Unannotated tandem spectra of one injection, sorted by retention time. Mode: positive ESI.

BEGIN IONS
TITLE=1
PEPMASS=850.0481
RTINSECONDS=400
807.996 999
776.052 445
850.038 404
228.120 346
218.990 335
186.076 325
563.971 315
675.993 304
550.976 294
184.074 284
207.134 274
326.822 253
809.011 240
677.815 226
308.810 215
475.026 209
460.993 198
727.150 198
END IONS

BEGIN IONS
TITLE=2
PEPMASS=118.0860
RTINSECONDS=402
118.087 999
118.109 180
118.315 141
118.456 66
118.399 29
END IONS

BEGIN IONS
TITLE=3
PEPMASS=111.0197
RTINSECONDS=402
111.020 999
96.007 659
83.997 628
98.896 393
END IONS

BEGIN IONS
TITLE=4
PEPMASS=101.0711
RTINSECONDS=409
101.072 999
99.536 340
END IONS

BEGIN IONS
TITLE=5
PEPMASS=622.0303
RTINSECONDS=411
622.029 999
415.972 106
229.922 95
579.024 71
290.921 64
243.938 60
404.275 58
580.599 53
481.233 52
265.880 50
596.416 47
541.000 45
485.214 45
291.942 42
350.944 40
362.843 38
246.919 37
558.008 36
END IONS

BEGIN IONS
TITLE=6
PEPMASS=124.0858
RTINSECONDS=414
124.089 999
83.018 114
END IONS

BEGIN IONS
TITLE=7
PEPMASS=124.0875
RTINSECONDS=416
124.086 999
124.039 231
123.089 117
124.211 31
END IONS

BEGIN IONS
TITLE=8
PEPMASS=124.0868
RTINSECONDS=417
124.086 999
115.967 102
END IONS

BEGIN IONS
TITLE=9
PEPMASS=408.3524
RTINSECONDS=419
184.075 999
111.115 184
189.017 179
374.259 167
304.090 164
280.264 152
335.192 152
368.388 152
264.265 136
121.100 131
294.216 131
391.334 129
350.236 105
337.177 102
305.247 90
227.086 77
321.156 77
369.392 60
END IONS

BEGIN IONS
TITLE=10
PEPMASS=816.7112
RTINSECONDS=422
184.071 999
185.071 123
125.003 63
86.121 49
END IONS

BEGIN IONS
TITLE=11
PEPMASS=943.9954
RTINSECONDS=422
943.995 999
268.112 191
636.224 185
756.941 180
425.123 177
290.167 163
537.789 154
464.718 140
567.725 137
858.645 137
858.695 131
778.285 126
361.014 117
643.597 117
863.561 117
889.626 117
802.885 108
941.722 91
END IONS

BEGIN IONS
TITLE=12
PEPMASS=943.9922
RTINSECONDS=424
941.572 999
655.063 895
845.624 868
640.805 842
153.076 816
884.988 764
479.224 747
600.822 738
424.903 660
496.696 634
694.605 634
714.513 634
223.018 617
361.231 617
466.202 608
894.189 608
284.919 599
310.781 599
END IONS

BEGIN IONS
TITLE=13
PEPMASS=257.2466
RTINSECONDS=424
102.094 999
213.053 860
215.885 203
END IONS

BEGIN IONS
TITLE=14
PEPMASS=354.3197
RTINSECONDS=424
354.320 999
331.303 715
99.063 267
151.142 197
117.074 181
318.767 153
160.966 148
173.056 134
319.258 132
332.302 129
313.198 124
152.986 122
314.300 119
93.036 103
171.079 100
112.128 97
228.124 91
311.276 91
END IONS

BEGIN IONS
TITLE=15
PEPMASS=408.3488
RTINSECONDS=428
184.075 999
264.267 963
185.072 706
369.391 403
265.263 321
399.343 275
86.095 253
309.772 250
295.961 246
208.207 239
351.372 239
107.086 221
303.195 207
95.072 164
368.386 157
263.161 136
386.781 114
184.194 43
END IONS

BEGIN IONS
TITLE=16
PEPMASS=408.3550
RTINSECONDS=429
184.072 999
264.268 577
399.366 221
369.388 122
319.965 113
85.109 110
347.296 102
187.083 99
266.280 93
265.279 87
154.999 76
378.974 75
361.813 72
368.384 70
END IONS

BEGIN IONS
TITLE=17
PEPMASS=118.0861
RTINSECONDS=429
118.083 999
118.113 154
END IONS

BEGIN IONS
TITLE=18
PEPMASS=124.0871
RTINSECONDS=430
124.087 999
106.025 150
END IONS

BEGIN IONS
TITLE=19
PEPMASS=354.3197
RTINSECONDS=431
354.318 999
331.305 689
332.306 194
313.294 106
204.184 86
131.092 73
231.205 67
293.165 63
292.267 61
147.091 58
295.892 58
293.264 57
352.326 56
154.101 53
263.061 52
296.285 51
238.203 46
269.118 46
END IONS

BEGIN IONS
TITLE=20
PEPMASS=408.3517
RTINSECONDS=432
184.073 999
264.270 659
191.063 136
282.798 136
350.831 136
148.043 112
371.322 111
399.344 111
331.274 109
369.277 109
351.907 105
101.056 97
349.049 97
369.023 91
227.103 85
384.887 85
212.935 74
109.095 64
END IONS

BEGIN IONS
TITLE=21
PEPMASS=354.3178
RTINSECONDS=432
354.315 999
331.301 528
333.294 196
313.295 151
99.062 123
332.310 123
113.077 94
227.177 93
109.097 90
125.141 89
314.300 77
336.314 75
129.068 72
310.303 66
271.249 65
97.049 63
275.234 63
93.039 62
END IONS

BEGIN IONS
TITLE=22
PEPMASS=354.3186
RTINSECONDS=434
331.303 999
354.317 813
332.305 365
313.297 309
193.097 150
137.131 130
171.120 129
305.155 126
319.300 126
183.156 124
217.079 121
333.297 120
225.209 117
302.293 115
121.072 111
152.097 105
334.314 103
296.068 102
END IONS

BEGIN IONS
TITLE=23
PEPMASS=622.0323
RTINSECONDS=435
622.024 999
225.930 130
539.997 89
288.943 73
539.138 67
351.969 65
248.925 61
331.947 51
310.009 51
251.970 48
287.948 45
507.791 45
349.953 44
246.923 43
327.962 41
413.984 39
436.316 38
329.953 36
END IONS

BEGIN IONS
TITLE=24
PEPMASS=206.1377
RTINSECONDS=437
188.123 999
END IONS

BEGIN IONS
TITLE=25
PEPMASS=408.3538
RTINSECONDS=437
184.075 999
264.272 319
322.257 117
171.063 105
272.810 87
315.867 81
351.328 63
184.791 57
END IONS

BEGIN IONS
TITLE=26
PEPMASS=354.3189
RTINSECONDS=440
331.310 999
354.322 794
313.292 619
117.076 319
109.098 249
149.101 224
115.056 214
121.062 214
189.134 193
75.025 191
103.037 186
292.913 186
118.078 177
186.132 177
149.052 163
313.255 161
100.059 144
336.285 144
END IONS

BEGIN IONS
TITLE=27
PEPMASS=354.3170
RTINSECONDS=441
331.305 999
354.321 828
313.287 422
332.302 275
314.297 201
113.133 163
209.113 149
148.091 145
290.924 145
129.075 143
111.050 122
102.037 117
97.045 105
336.294 94
352.372 91
249.178 84
END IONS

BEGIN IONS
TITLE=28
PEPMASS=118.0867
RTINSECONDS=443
118.087 999
91.054 69
END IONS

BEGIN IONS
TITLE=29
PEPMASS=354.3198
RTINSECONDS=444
354.317 999
331.307 447
332.304 134
336.313 115
147.080 88
113.075 81
145.104 79
109.102 78
254.873 73
101.042 66
99.064 60
319.070 60
333.306 60
293.166 59
131.087 58
113.127 52
170.943 51
165.085 47
END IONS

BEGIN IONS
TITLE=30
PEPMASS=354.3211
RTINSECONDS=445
354.326 999
331.302 672
333.303 168
131.088 129
127.093 127
295.278 121
332.295 119
136.090 115
251.268 113
290.886 107
318.882 105
77.002 96
331.236 93
332.326 92
286.945 87
352.337 80
308.138 75
336.139 72
END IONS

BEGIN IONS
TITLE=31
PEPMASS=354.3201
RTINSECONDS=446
331.305 999
354.317 750
332.311 271
295.292 166
274.031 133
329.269 119
77.003 116
339.252 115
313.256 97
125.133 96
111.114 95
297.138 76
313.303 76
113.073 69
314.322 69
332.411 66
END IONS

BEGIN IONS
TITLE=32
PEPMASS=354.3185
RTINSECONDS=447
331.302 999
354.319 764
332.308 333
296.285 208
313.301 193
131.088 159
142.066 152
333.295 147
117.073 146
95.016 141
98.050 141
141.114 140
83.020 134
111.062 127
334.311 127
77.006 121
230.144 118
97.048 111
END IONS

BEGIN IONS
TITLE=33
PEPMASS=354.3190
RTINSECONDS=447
354.321 999
331.304 922
332.305 743
313.293 461
314.304 343
101.044 263
121.069 210
103.037 188
125.076 183
129.079 176
148.087 174
295.270 162
251.266 154
99.063 152
352.355 152
157.139 147
111.115 140
313.204 125
END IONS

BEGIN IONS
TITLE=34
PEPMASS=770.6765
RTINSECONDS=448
770.666 999
178.997 844
179.997 423
195.994 318
214.983 294
210.987 263
209.011 252
194.993 247
362.758 239
180.971 234
213.002 221
431.290 200
715.106 200
292.808 195
453.269 168
672.864 150
693.504 145
201.988 142
END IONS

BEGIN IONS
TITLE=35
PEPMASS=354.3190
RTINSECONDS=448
354.315 999
331.306 608
314.289 188
332.305 167
113.077 128
293.270 123
337.312 114
129.075 105
111.060 99
145.103 99
352.356 85
296.153 79
127.091 78
115.061 74
313.292 71
338.338 63
329.921 61
292.190 48
END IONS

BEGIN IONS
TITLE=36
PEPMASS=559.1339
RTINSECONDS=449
559.129 999
373.095 163
287.003 97
299.065 73
164.917 66
223.054 65
357.044 59
548.431 58
270.962 57
225.043 55
375.119 51
374.110 45
281.038 42
527.348 42
348.744 41
356.054 37
474.720 31
357.074 30
END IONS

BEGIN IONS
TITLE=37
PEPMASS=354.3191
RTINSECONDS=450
354.317 999
331.299 995
332.302 266
313.294 209
111.060 133
161.108 133
245.311 117
193.132 103
336.323 102
301.286 95
147.085 88
333.828 81
85.045 75
153.182 72
269.197 72
295.263 65
167.120 56
295.288 46
END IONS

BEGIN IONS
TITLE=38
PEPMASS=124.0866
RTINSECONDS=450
124.088 999
123.094 214
124.036 80
123.965 16
END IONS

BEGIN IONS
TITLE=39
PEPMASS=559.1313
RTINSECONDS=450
559.125 999
225.054 289
234.001 263
482.374 252
505.936 238
287.000 234
285.835 223
522.135 172
283.049 168
287.104 168
492.755 168
376.193 143
341.026 59
444.680 48
END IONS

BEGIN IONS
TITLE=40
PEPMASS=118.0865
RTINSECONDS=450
118.085 999
76.934 123
END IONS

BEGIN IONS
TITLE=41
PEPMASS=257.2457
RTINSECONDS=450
233.902 999
85.100 753
103.077 677
234.911 652
205.158 643
198.863 618
214.882 601
223.048 576
186.184 550
188.909 516
217.184 288
117.957 144
219.004 110
END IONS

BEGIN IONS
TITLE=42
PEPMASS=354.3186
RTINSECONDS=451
331.299 999
354.316 585
332.302 209
313.288 197
234.220 152
85.101 146
113.076 125
133.927 122
333.302 122
314.294 121
127.094 116
337.293 90
331.201 84
156.072 83
129.075 80
296.135 75
329.058 71
292.922 68
END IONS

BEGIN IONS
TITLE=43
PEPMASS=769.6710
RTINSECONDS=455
769.675 999
195.000 233
281.103 206
494.981 175
206.070 161
529.631 153
495.066 138
253.043 129
229.001 123
210.989 112
202.993 107
183.991 101
690.913 96
265.049 94
277.228 94
767.588 94
433.255 89
213.000 77
END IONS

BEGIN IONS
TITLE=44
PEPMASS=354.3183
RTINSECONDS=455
354.320 999
331.303 583
332.306 247
131.085 159
313.288 147
101.042 145
129.069 107
217.202 106
75.025 97
295.169 89
117.073 84
331.269 80
349.308 78
311.298 77
295.282 73
333.321 60
182.157 53
334.354 38
END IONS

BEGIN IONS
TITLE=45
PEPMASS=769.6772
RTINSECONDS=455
179.001 999
181.981 469
317.102 465
263.100 421
355.048 397
436.275 381
546.468 361
195.001 349
164.983 309
180.979 301
281.114 285
527.002 281
228.049 261
265.067 257
604.502 257
732.999 257
577.431 253
210.012 245
END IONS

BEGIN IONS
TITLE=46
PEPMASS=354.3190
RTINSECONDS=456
354.317 999
331.300 891
332.308 425
313.295 178
147.081 109
127.092 103
129.072 97
107.049 88
118.031 88
246.075 88
331.120 79
221.232 78
95.080 75
251.277 74
184.887 73
333.301 71
162.904 67
149.088 54
END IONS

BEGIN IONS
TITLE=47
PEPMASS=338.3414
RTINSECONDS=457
282.891 999
170.198 966
220.869 834
279.145 669
186.105 625
139.145 615
265.148 615
196.863 571
263.284 220
310.315 187
263.327 165
END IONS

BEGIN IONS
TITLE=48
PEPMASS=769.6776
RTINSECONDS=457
769.667 999
180.006 166
370.105 150
195.000 141
229.004 127
309.205 127
580.309 125
282.104 115
180.981 109
283.078 105
213.008 98
668.298 95
632.408 94
670.562 94
178.994 91
434.260 90
725.124 90
326.741 87
END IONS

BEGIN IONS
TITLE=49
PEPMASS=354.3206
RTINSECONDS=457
331.303 999
354.317 355
332.306 190
127.085 118
334.871 117
121.071 107
113.079 105
95.030 104
99.063 101
314.288 94
228.127 80
331.354 74
111.059 67
313.290 63
136.020 42
END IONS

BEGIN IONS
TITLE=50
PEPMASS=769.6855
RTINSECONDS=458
179.004 999
197.009 894
435.271 557
252.018 542
337.230 521
210.990 515
234.022 489
230.969 479
659.700 479
228.998 447
214.987 437
195.007 426
732.204 415
521.371 394
284.102 389
491.807 326
384.942 310
649.471 305
END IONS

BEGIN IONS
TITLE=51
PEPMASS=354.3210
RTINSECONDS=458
331.302 999
354.321 569
313.295 197
332.302 192
131.098 177
349.315 123
125.075 107
296.155 107
350.256 107
313.922 98
129.074 96
239.193 91
127.089 71
316.293 71
99.057 70
295.291 70
113.092 67
126.126 67
END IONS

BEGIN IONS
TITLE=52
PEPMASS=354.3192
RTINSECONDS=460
331.304 999
313.299 182
332.309 149
147.087 130
130.888 123
295.284 123
118.031 109
111.065 106
283.158 101
239.212 92
352.321 91
97.061 84
333.026 83
333.298 83
314.305 82
97.096 80
285.252 72
311.281 68
END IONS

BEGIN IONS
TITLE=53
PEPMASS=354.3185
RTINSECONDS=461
354.315 999
331.304 506
313.290 362
314.293 134
332.292 132
104.074 108
249.178 105
89.039 89
114.076 80
97.046 76
131.090 74
317.204 70
352.361 66
113.076 65
117.069 57
155.049 56
101.042 54
177.127 51
END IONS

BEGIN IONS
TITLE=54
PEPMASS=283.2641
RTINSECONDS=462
207.103 999
102.085 965
267.264 851
261.892 477
265.910 250
END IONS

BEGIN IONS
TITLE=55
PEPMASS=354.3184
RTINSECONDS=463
354.318 999
331.304 937
332.310 293
313.292 224
120.045 171
95.016 162
147.088 150
175.124 137
333.825 135
111.114 124
337.283 124
147.125 121
331.833 121
129.081 110
313.327 108
111.059 104
331.344 104
99.062 103
END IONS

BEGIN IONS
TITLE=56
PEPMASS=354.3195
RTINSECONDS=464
354.318 999
331.302 600
99.060 170
313.284 156
332.320 153
349.317 143
85.100 110
117.077 105
296.288 85
331.264 84
295.280 76
336.312 73
129.073 66
141.035 66
314.298 66
274.205 64
111.116 59
101.044 51
END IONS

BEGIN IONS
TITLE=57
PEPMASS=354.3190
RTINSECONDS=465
354.318 999
331.301 889
313.288 282
332.310 178
333.308 138
349.304 107
97.044 100
321.143 96
113.080 93
293.208 85
246.227 77
114.087 76
330.884 75
206.139 64
111.116 63
254.984 61
255.857 61
END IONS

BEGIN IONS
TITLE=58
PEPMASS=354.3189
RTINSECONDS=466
354.317 999
331.305 868
313.287 268
332.311 176
99.061 169
333.308 143
100.066 103
295.263 91
148.087 86
314.293 85
349.310 82
175.157 81
319.199 76
135.089 71
131.085 69
215.189 69
251.269 69
239.216 67
END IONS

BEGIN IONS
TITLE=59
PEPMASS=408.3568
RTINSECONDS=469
184.072 999
264.263 377
217.197 177
247.124 173
124.999 171
366.995 164
172.014 150
265.269 150
370.713 142
83.086 135
210.149 133
157.062 114
END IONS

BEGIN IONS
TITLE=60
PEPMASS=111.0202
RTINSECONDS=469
111.017 999
109.018 493
100.011 422
98.962 393
90.863 343
99.950 313
88.004 289
90.956 222
END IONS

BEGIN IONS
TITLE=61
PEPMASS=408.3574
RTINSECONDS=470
184.074 999
264.264 448
265.267 201
368.814 168
101.068 142
209.193 138
266.276 134
281.971 130
325.977 128
140.071 109
247.070 99
403.438 61
267.730 45
END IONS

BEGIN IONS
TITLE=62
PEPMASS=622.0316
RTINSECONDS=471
622.031 999
353.954 109
477.992 65
188.979 62
416.118 61
413.992 57
431.977 54
307.952 52
619.050 49
331.926 47
383.294 46
506.980 45
228.119 45
373.953 43
291.934 43
229.911 40
540.021 40
595.105 39
END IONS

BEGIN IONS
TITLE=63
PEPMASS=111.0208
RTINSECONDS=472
111.018 999
97.008 967
98.007 824
END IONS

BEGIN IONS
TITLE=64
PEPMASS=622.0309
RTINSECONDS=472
622.029 999
158.961 183
393.966 130
558.007 129
602.988 129
225.941 127
416.974 122
331.955 121
349.955 110
226.911 106
258.885 106
456.000 106
284.807 103
315.830 100
354.714 98
513.687 97
287.936 92
304.824 91
END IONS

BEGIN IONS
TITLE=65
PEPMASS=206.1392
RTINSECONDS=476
206.141 999
170.119 177
166.076 117
188.125 114
102.052 72
END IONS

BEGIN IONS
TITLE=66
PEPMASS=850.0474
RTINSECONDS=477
808.000 999
359.940 423
809.000 371
563.973 259
847.718 250
123.114 242
357.938 207
846.769 207
846.126 199
473.091 187
198.863 184
503.958 184
846.717 184
783.215 181
846.510 179
496.239 176
830.674 167
846.634 164
END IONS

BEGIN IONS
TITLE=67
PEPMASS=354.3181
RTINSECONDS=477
331.305 999
354.318 603
295.279 175
332.307 170
77.005 150
313.289 105
131.093 104
149.093 100
333.305 88
251.276 85
95.030 84
150.108 78
99.057 71
147.083 71
153.166 70
129.035 65
113.074 64
314.300 64
END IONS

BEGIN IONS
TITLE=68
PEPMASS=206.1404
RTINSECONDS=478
206.138 999
162.063 165
170.119 125
END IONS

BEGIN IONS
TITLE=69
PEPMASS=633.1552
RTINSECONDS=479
633.152 999
300.076 147
373.090 134
223.075 99
631.474 95
283.058 86
285.000 85
341.034 84
257.203 82
372.112 80
631.594 79
312.119 78
355.077 78
597.147 78
225.043 75
449.119 75
374.106 70
213.038 67
END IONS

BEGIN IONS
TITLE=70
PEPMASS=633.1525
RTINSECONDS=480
633.150 999
373.103 64
111.019 61
207.033 59
172.890 51
372.104 51
355.060 50
447.118 47
560.172 40
341.019 37
223.064 37
332.118 37
283.039 36
305.245 36
390.100 35
596.130 34
447.163 33
538.037 33
END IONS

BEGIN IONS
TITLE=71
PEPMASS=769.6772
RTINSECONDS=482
769.674 999
179.001 186
194.995 118
214.984 73
229.000 66
164.984 45
281.111 42
196.977 42
197.013 33
180.001 32
229.992 29
307.145 29
609.604 27
376.316 25
435.267 23
212.005 23
282.105 23
436.291 23
END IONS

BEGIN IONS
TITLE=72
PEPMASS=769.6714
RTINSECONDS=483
769.674 999
179.001 130
194.993 96
210.990 85
220.030 75
197.014 62
196.978 62
436.294 53
267.081 53
214.997 50
281.106 42
435.275 41
249.081 40
110.071 40
181.048 39
187.091 39
195.994 39
228.967 37
END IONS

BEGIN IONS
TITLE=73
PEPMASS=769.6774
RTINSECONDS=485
769.672 999
179.004 159
194.995 86
228.994 60
180.979 58
197.010 44
198.998 38
213.024 35
210.985 33
164.975 32
180.996 32
287.107 32
217.018 31
220.033 30
435.297 30
417.280 30
162.971 26
286.069 26
END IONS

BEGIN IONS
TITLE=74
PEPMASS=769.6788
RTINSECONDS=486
769.677 999
179.001 191
194.995 133
228.999 99
181.000 93
198.009 77
213.005 72
210.990 53
180.980 52
236.017 49
165.988 44
247.009 43
265.075 41
199.010 41
164.992 40
195.019 40
197.011 40
216.979 40
END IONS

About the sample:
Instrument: maXis
Run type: blank
Method: C18 reverse phase, ESI positive, maXis
Project: Children Saliva
Repository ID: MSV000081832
